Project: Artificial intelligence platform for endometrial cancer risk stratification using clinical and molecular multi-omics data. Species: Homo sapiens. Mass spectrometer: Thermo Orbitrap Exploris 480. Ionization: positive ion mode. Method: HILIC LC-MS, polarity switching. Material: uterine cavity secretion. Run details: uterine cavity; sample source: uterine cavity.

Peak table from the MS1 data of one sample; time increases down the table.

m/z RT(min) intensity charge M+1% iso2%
688.520 9.41 7.3e5 1 46 -
161.129 9.42 2.9e6 1 8 -
72.081 9.42 1.1e6 - - -
298.188 9.51 2.7e6 - - -
279.687 9.52 1.5e6 2 33 -
239.114 9.52 1.2e6 1 12 -
175.144 9.56 3.0e6 1 11 -
102.055 9.64 1.5e6 - - -
512.416 9.64 7.9e5 - - -
188.176 9.65 7.2e5 - - -
287.245 9.66 6.2e5 - - -
179.129 9.67 8.0e5 - - -
119.082 9.67 7.6e5 - - -
235.093 9.70 2.1e6 - - -
369.250 9.84 3.1e6 1 23 -
83.061 9.85 2.3e6 - - -
97.076 9.85 1.3e6 - - -
104.071 9.85 8.5e5 - - -
600.468 9.86 8.9e5 - - -
732.546 9.86 7.6e5 - - -
125.071 9.88 8.3e5 - - -
310.235 9.88 8.3e5 1 18 -
237.196 9.88 7.5e5 - - -
208.170 9.89 3.7e6 - - -
169.134 9.89 2.8e6 - - -
209.173 9.92 6.2e5 - - -
734.146 9.92 5.6e5 1 49 -
843.249 9.94 1.0e6 1 57 -
903.423 9.94 5.9e5 1 80 -
614.181 9.95 4.7e6 1 36 -
600.468 9.95 1.7e6 1 37 -
732.547 9.95 1.3e6 1 45 -
926.439 9.95 9.0e5 - - -
656.169 9.95 8.5e5 1 37 -
711.157 9.95 6.9e5 1 59 -
633.178 9.95 5.9e5 1 55 40
648.148 9.95 5.8e5 - - -
657.203 9.96 1.9e6 1 42 13
512.416 9.96 1.3e6 1 26 -
468.390 9.96 6.8e5 - - -
